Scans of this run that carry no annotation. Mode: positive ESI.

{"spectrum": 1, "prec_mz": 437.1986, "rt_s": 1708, "ions": [[437.1927, 100], [304.1226, 3], [303.1198, 14], [259.1037, 6], [229.0856, 3], [199.1494, 3], [191.0026, 3], [169.0455, 4], [157.0597, 3], [147.0729, 3], [145.0162, 3], [124.0409, 3], [110.0719, 3], [97.0624, 3]]}

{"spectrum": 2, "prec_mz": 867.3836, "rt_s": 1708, "ions": [[455.1666, 16], [454.1692, 21], [453.1665, 100], [437.1966, 9]]}

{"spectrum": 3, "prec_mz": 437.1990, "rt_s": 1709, "ions": [[437.1933, 100], [367.2409, 3], [364.2220, 4], [304.1167, 2], [303.1216, 12], [269.9195, 3], [193.0796, 2], [169.0457, 2], [155.0705, 3], [145.0188, 3], [133.1044, 2], [130.1415, 3], [130.0803, 4], [99.0806, 3]]}

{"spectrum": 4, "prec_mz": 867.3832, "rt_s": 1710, "ions": [[456.1683, 4], [455.1685, 15], [454.1699, 25], [453.1675, 100]]}

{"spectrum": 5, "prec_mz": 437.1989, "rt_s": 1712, "ions": [[437.1932, 100], [381.1702, 3], [369.1444, 3], [304.1265, 6], [303.1206, 14], [284.0437, 3], [244.0963, 3], [229.0874, 3], [202.0245, 3], [159.0770, 3], [141.0291, 4], [125.0016, 4], [123.1171, 3], [120.0394, 3]]}

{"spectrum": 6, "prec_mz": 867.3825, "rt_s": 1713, "ions": [[455.1662, 15], [454.1712, 30], [453.1679, 100]]}

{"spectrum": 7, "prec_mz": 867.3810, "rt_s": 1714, "ions": [[456.1685, 5], [455.1640, 16], [454.1707, 27], [453.1670, 100], [437.1932, 5]]}

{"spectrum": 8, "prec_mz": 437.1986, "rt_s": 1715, "ions": [[437.1930, 100], [374.4346, 2], [340.9338, 2], [304.1200, 5], [303.1208, 11], [272.1090, 3], [243.0954, 2], [231.1473, 2], [227.9964, 2], [169.0467, 3], [149.0228, 3], [147.1067, 2], [126.0306, 3], [124.9949, 3]]}

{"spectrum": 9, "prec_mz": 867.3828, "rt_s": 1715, "ions": [[455.1670, 17], [454.1696, 31], [453.1674, 100]]}

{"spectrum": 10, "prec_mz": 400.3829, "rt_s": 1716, "ions": [[340.3563, 20], [316.3238, 8], [313.2002, 9], [299.3141, 18], [298.3103, 100], [268.1252, 19], [267.1223, 13], [255.2873, 9], [164.1197, 9], [150.0617, 12], [149.0624, 10], [130.0933, 28], [129.0906, 73], [101.0594, 8]]}

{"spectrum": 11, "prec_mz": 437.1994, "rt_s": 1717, "ions": [[437.1929, 100], [379.2046, 2], [304.1219, 5], [303.1203, 10], [293.2068, 2], [283.2031, 2], [278.9101, 2], [220.9399, 2], [172.0208, 2], [163.0204, 2], [135.0795, 4], [120.0938, 3], [119.0835, 2], [102.0873, 2]]}

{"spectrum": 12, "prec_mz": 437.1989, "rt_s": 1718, "ions": [[345.8816, 12], [319.1107, 12], [318.1099, 12], [304.1249, 18], [303.1197, 100], [259.0891, 12], [250.8593, 15], [240.1131, 15], [187.9703, 12], [157.0622, 15], [137.0857, 13], [120.0894, 18], [119.0861, 12], [97.0683, 15]]}

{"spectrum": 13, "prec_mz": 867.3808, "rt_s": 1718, "ions": [[455.1667, 13], [454.1697, 41], [453.1676, 100]]}

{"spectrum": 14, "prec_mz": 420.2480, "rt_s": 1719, "ions": [[420.2440, 100], [404.2834, 42], [314.2177, 42], [298.3096, 37], [270.2830, 37], [239.0901, 37], [228.1043, 43], [219.1763, 40], [184.0629, 42], [176.0072, 38], [153.0689, 38], [135.0865, 45], [120.0909, 58], [119.0871, 53]]}

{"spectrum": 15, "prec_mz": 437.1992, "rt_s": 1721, "ions": [[437.1934, 100], [435.3876, 2], [417.2624, 2], [309.2790, 2], [304.1209, 3], [303.1197, 16], [259.0924, 2], [252.0513, 2], [221.0554, 2], [187.9787, 2], [184.0696, 2], [146.9815, 2], [143.0345, 2], [127.0483, 2]]}

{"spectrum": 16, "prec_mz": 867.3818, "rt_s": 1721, "ions": [[455.1697, 11], [454.1711, 22], [453.1674, 100]]}

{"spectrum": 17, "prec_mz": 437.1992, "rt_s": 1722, "ions": [[437.1943, 100], [377.1714, 2], [374.2003, 2], [304.1268, 5], [303.1205, 10], [300.3000, 2], [259.1051, 2], [248.1495, 2], [217.1152, 2], [200.0570, 2], [184.0713, 3], [183.1069, 2], [119.0851, 2], [111.0399, 2]]}

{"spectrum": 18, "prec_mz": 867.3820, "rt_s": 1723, "ions": [[455.1704, 12], [454.1694, 34], [453.1671, 100]]}

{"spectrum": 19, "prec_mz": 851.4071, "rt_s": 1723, "ions": [[439.2014, 10], [438.1961, 34], [437.1943, 100]]}

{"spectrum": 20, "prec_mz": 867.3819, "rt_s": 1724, "ions": [[455.1668, 12], [454.1697, 28], [453.1675, 100]]}

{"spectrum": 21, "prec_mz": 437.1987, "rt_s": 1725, "ions": [[437.1941, 100], [426.8607, 2], [411.9026, 2], [355.1913, 2], [304.1253, 3], [303.1188, 13], [259.1200, 2], [229.0845, 2], [199.0654, 2], [189.0022, 2], [132.9989, 2], [113.0285, 2], [102.0914, 2], [90.9773, 2]]}

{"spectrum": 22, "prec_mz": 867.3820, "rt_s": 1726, "ions": [[456.1696, 5], [455.1699, 12], [454.1715, 24], [453.1676, 100]]}

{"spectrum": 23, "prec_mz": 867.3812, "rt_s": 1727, "ions": [[455.1672, 15], [454.1714, 19], [453.1675, 100]]}

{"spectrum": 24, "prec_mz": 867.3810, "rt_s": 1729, "ions": [[455.1671, 14], [454.1699, 32], [453.1682, 100]]}

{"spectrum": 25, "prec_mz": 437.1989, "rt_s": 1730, "ions": [[437.1938, 100], [417.9368, 2], [379.2243, 2], [304.1190, 2], [303.1191, 13], [259.0974, 3], [252.1397, 1], [246.0524, 1], [210.9374, 2], [199.0514, 1], [185.1463, 1], [176.0021, 1], [169.0415, 2], [125.0016, 2]]}

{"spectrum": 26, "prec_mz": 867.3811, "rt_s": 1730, "ions": [[455.1665, 12], [454.1673, 28], [453.1671, 100]]}

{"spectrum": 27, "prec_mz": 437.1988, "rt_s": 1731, "ions": [[437.1934, 100], [336.3169, 1], [309.2616, 1], [305.1287, 1], [303.1201, 13], [244.0978, 1], [191.0028, 1], [182.0538, 1], [169.0534, 1], [154.0250, 1], [125.0172, 1], [111.1153, 1], [108.0993, 1], [104.1101, 1]]}

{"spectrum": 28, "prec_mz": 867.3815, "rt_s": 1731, "ions": [[455.1694, 15], [454.1707, 26], [453.1680, 100]]}

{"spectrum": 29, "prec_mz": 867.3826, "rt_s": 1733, "ions": [[455.1653, 13], [454.1713, 25], [453.1667, 100]]}

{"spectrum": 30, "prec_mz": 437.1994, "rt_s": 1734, "ions": [[437.1931, 100], [435.1897, 1], [428.2703, 1], [339.2800, 2], [304.1232, 4], [303.1204, 14], [265.2652, 1], [259.0841, 1], [259.0109, 2], [252.8534, 1], [205.0792, 1], [183.1524, 1], [166.0397, 3], [146.9837, 1]]}

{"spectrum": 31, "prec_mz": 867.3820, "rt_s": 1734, "ions": [[455.1682, 11], [454.1714, 25], [453.1671, 100]]}

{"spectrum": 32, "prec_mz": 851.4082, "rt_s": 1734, "ions": [[439.1962, 13], [438.1961, 30], [437.1938, 100]]}

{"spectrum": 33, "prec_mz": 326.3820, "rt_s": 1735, "ions": [[326.3775, 100], [203.1761, 2], [187.2229, 14], [186.2212, 41], [186.0833, 3], [184.2061, 8], [138.0768, 3], [97.1055, 3]]}

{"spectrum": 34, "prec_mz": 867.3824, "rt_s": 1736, "ions": [[455.1666, 14], [454.1707, 23], [453.1682, 100]]}

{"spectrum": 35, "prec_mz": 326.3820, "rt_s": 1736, "ions": [[187.2260, 37], [186.2216, 100], [184.2066, 11], [180.0153, 5], [172.9034, 5], [149.1398, 7], [142.9979, 6], [133.9728, 6], [130.9751, 7], [119.0807, 5], [98.9837, 9]]}

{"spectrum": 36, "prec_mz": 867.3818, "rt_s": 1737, "ions": [[455.1686, 13], [454.1712, 27], [453.1678, 100]]}

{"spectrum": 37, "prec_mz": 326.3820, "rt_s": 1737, "ions": [[326.3777, 100], [257.0759, 6], [198.9953, 5], [189.0815, 6], [188.2323, 6], [187.2263, 5], [186.2199, 49], [185.9507, 6], [184.2075, 31], [151.1076, 7], [110.9770, 6], [98.9837, 6], [72.1063, 5], [57.0739, 6]]}

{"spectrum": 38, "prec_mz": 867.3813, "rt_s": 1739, "ions": [[455.1675, 12], [454.1697, 28], [453.1684, 100]]}

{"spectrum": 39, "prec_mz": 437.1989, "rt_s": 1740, "ions": [[437.1932, 100], [341.3049, 1], [304.1242, 2], [303.1629, 1], [303.1198, 14], [259.0929, 1], [243.0987, 2], [229.0868, 1], [196.2035, 2], [175.0144, 1], [169.0405, 2], [144.0341, 1], [138.0536, 1], [125.1351, 1]]}

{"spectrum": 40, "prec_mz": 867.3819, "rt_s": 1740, "ions": [[456.1671, 5], [455.1686, 14], [454.1706, 27], [453.1674, 100]]}

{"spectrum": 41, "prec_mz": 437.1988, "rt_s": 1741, "ions": [[437.1938, 100], [401.2313, 1], [305.1252, 1], [304.1225, 2], [303.1190, 12], [295.0277, 1], [259.0956, 1], [258.3013, 1], [169.0482, 1], [157.0648, 1], [129.0189, 1], [127.0312, 1], [124.9994, 1], [123.1193, 1]]}

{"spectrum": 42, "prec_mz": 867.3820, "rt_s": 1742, "ions": [[455.1696, 14], [454.1697, 34], [453.1671, 100]]}

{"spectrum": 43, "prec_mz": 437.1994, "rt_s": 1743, "ions": [[437.1942, 100], [405.7120, 1], [384.2779, 1], [377.1883, 1], [304.2715, 2], [303.1201, 11], [202.1347, 1], [184.0796, 2], [175.0801, 1], [172.0105, 1], [161.0894, 1], [110.9665, 1], [108.0952, 2], [107.0065, 1]]}

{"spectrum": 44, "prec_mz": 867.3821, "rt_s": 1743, "ions": [[455.1693, 10], [454.1708, 27], [453.1677, 100]]}

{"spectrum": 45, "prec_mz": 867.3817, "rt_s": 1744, "ions": [[455.1706, 12], [454.1687, 26], [453.1669, 100]]}

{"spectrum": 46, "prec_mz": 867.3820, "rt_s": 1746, "ions": [[455.1682, 14], [454.1693, 29], [453.1674, 100]]}

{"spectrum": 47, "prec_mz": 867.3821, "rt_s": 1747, "ions": [[455.1695, 11], [454.1699, 24], [453.1677, 100]]}

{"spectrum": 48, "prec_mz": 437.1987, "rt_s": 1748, "ions": [[437.1934, 100], [347.2549, 1], [324.1847, 1], [303.1184, 11], [302.3221, 1], [259.0865, 1], [227.0547, 1], [158.0706, 1], [154.9936, 1], [142.1007, 1], [140.9984, 1], [128.9805, 1], [127.0729, 1], [119.0838, 2]]}

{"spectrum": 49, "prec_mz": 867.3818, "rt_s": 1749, "ions": [[455.1680, 15], [454.1694, 29], [453.1669, 100]]}

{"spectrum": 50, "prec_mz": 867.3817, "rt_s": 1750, "ions": [[455.1672, 16], [454.1716, 29], [453.1676, 100]]}

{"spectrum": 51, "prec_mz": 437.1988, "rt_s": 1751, "ions": [[437.1924, 100], [407.2594, 1], [389.8558, 1], [355.0452, 1], [345.1909, 1], [323.3084, 1], [304.1204, 2], [303.1195, 12], [292.0711, 1], [244.0046, 1], [241.2114, 1], [184.0712, 1], [159.0783, 1], [143.0249, 1]]}

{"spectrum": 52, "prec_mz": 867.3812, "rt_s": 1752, "ions": [[455.1671, 13], [454.1698, 30], [453.1677, 100]]}

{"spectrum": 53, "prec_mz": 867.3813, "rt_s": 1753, "ions": [[455.1682, 13], [454.1702, 27], [453.1680, 100]]}

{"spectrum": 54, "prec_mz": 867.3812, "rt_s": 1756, "ions": [[455.1664, 15], [454.1703, 26], [453.1668, 100]]}

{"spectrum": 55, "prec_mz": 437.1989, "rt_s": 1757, "ions": [[437.1942, 100], [303.1199, 10], [300.2721, 1], [299.2584, 1], [296.2514, 1], [280.2931, 1], [259.0920, 2], [184.0306, 1], [177.0162, 1], [157.1046, 1], [157.0626, 1], [137.0904, 1], [121.0893, 1], [99.0805, 1]]}

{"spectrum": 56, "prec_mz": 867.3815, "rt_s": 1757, "ions": [[455.1675, 13], [454.1707, 25], [453.1667, 100]]}

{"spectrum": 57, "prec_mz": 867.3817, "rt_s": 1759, "ions": [[455.1678, 12], [454.1709, 26], [453.1674, 100]]}

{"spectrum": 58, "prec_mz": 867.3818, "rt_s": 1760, "ions": [[455.1696, 12], [454.1698, 29], [453.1683, 100]]}

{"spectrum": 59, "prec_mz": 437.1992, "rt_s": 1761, "ions": [[437.1937, 100], [393.3768, 1], [358.1498, 1], [331.0796, 1], [304.1290, 1], [303.1174, 12], [299.2704, 1], [291.0016, 1], [284.3083, 1], [259.0953, 2], [220.9282, 1], [163.0137, 1], [157.0612, 1], [119.0850, 1]]}

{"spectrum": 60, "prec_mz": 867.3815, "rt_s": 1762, "ions": [[455.1686, 16], [454.1700, 30], [453.1670, 100]]}

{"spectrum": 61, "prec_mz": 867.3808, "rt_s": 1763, "ions": [[455.1674, 11], [454.1698, 23], [453.1667, 100]]}

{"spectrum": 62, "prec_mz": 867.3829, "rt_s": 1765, "ions": [[455.1700, 11], [454.1702, 27], [453.1680, 100]]}

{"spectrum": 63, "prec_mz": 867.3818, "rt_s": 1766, "ions": [[456.1658, 4], [455.1696, 11], [454.1709, 31], [453.1671, 100]]}

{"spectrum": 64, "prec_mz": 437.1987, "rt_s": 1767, "ions": [[437.1937, 100], [403.1452, 1], [377.1672, 1], [304.1237, 3], [303.1198, 12], [265.2752, 1], [259.0952, 2], [237.0363, 1], [216.0442, 1], [186.0971, 1], [183.0799, 1], [119.0827, 1], [107.0847, 1], [70.9830, 1]]}

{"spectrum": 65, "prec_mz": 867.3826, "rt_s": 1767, "ions": [[455.1693, 14], [454.1711, 26], [453.1679, 100]]}

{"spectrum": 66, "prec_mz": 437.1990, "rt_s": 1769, "ions": [[437.1940, 100], [418.4208, 1], [416.1749, 1], [304.1254, 3], [303.1206, 13], [287.1316, 1], [265.0714, 1], [259.0883, 2], [241.0016, 1], [169.0458, 1], [164.0350, 1], [159.0797, 2], [136.0775, 1], [123.0108, 1]]}

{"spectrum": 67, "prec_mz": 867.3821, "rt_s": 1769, "ions": [[455.1699, 11], [454.1684, 32], [453.1681, 100]]}

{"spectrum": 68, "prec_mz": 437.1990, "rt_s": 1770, "ions": [[437.1934, 100], [407.1734, 1], [374.9236, 1], [304.1226, 3], [303.1173, 12], [300.2690, 1], [292.1188, 1], [241.1620, 1], [201.9427, 1], [189.0078, 1], [184.0774, 1], [169.0173, 1], [119.1046, 1], [119.0864, 2]]}

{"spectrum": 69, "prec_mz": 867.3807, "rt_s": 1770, "ions": [[455.1694, 12], [454.1711, 30], [453.1675, 100]]}

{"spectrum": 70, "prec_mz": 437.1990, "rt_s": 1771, "ions": [[437.1938, 100], [408.1867, 1], [407.1992, 1], [367.1404, 1], [305.1982, 1], [304.1225, 1], [303.1204, 11], [299.2584, 1], [259.0980, 1], [235.0399, 1], [217.0213, 1], [119.0841, 1], [101.9749, 1], [97.1037, 1]]}

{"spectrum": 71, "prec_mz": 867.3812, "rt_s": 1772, "ions": [[455.1676, 11], [454.1703, 28], [453.1672, 100]]}

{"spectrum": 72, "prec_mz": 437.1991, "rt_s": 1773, "ions": [[437.1935, 100], [340.2221, 1], [304.1256, 6], [303.1201, 15], [284.2883, 1], [251.1808, 1], [187.0013, 1], [181.0973, 1], [178.0574, 1], [164.1572, 1], [140.9725, 1], [134.1132, 1], [128.0699, 1], [126.0262, 1]]}

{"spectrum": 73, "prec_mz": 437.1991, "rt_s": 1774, "ions": [[437.1940, 100], [379.2049, 1], [310.2482, 1], [304.1241, 1], [303.1188, 10], [273.1037, 1], [259.0898, 2], [241.2206, 1], [178.0548, 1], [153.0297, 1], [151.0978, 1], [124.0343, 1], [119.0820, 1], [108.0869, 1]]}

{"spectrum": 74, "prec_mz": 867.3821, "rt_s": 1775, "ions": [[455.1695, 11], [454.1702, 32], [453.1677, 100]]}

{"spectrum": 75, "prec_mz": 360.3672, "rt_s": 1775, "ions": [[360.3629, 28], [352.0023, 7], [340.9890, 8], [340.3505, 13], [310.3382, 7], [310.1397, 7], [269.3041, 21], [268.2990, 100], [233.0647, 7], [197.9757, 7], [164.0757, 8], [121.1003, 8], [119.0937, 8], [91.0537, 31]]}

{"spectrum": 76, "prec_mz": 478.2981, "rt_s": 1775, "ions": [[339.2894, 31], [338.2776, 24], [337.2718, 100], [312.2932, 9], [263.2370, 13], [245.2256, 10], [192.1448, 9], [176.1472, 9], [137.1300, 12], [135.1175, 15], [133.0993, 19], [123.1154, 11], [121.1015, 11], [95.0848, 15]]}

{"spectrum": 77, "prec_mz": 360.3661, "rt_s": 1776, "ions": [[360.3607, 51], [340.3629, 11], [331.2606, 8], [269.3007, 38], [268.2991, 100], [236.7486, 7], [217.0799, 6], [164.0680, 6], [129.0528, 7], [123.0752, 7], [111.0440, 6], [106.0830, 6], [91.0537, 50], [66.9189, 6]]}

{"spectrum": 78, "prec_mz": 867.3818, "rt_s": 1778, "ions": [[455.1707, 14], [454.1704, 27], [453.1677, 100]]}

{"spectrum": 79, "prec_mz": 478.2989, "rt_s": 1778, "ions": [[339.2866, 19], [338.2755, 19], [337.2723, 100], [337.2252, 13], [313.2600, 11], [306.2733, 12], [263.2364, 16], [184.0742, 19], [147.1164, 15], [123.1185, 22], [121.1007, 14], [119.0820, 24], [107.0846, 12], [95.0854, 28]]}

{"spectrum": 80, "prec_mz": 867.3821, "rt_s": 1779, "ions": [[455.1679, 12], [454.1686, 26], [453.1677, 100]]}

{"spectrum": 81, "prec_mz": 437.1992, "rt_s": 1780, "ions": [[437.1931, 100], [316.8383, 1], [304.1232, 2], [303.1214, 10], [299.2631, 1], [285.1147, 1], [266.0594, 1], [259.0984, 1], [166.0399, 1], [136.9973, 1], [135.0796, 1], [135.0219, 1], [125.0016, 1], [107.0147, 1]]}

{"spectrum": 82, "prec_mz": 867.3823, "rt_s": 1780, "ions": [[455.1678, 12], [454.1689, 30], [453.1671, 100]]}

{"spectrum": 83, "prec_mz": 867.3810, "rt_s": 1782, "ions": [[455.1693, 14], [454.1698, 29], [453.1680, 100]]}

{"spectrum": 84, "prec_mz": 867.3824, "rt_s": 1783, "ions": [[455.1689, 13], [454.1696, 30], [453.1677, 100]]}

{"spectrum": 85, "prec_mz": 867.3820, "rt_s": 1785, "ions": [[456.1687, 4], [455.1686, 14], [454.1697, 30], [453.1669, 100]]}

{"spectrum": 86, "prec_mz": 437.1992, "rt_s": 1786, "ions": [[437.1935, 100], [340.4092, 1], [323.2155, 1], [304.1223, 1], [303.1208, 10], [299.2537, 1], [266.9715, 1], [259.0923, 1], [211.0645, 1], [169.0530, 1], [161.1021, 1], [146.1078, 1], [137.0812, 1], [111.1153, 1]]}

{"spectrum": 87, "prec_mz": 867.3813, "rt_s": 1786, "ions": [[455.1679, 15], [454.1711, 23], [453.1685, 100]]}

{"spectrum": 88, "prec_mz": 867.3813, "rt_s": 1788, "ions": [[456.1773, 4], [455.1698, 15], [454.1708, 23], [453.1673, 100]]}

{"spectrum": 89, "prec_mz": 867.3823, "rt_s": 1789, "ions": [[455.1697, 12], [454.1697, 27], [453.1679, 100]]}

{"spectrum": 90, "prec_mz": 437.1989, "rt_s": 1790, "ions": [[437.1943, 100], [304.1208, 2], [303.1186, 12], [299.2585, 3], [259.0938, 2], [227.0847, 1], [207.0830, 1], [184.0739, 1], [176.0997, 1], [169.0526, 1], [153.0322, 1], [137.0183, 1], [125.0216, 1], [119.0857, 2]]}

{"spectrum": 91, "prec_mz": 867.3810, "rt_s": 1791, "ions": [[455.1664, 13], [454.1711, 24], [453.1675, 100]]}

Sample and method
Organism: Homo sapiens
Acquired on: maXis
Method: maXis instrument, HPLC
Clinical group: cystic fibrosis
Material: sputum
Project: CF sputum HPLC CF v non-CF maxis
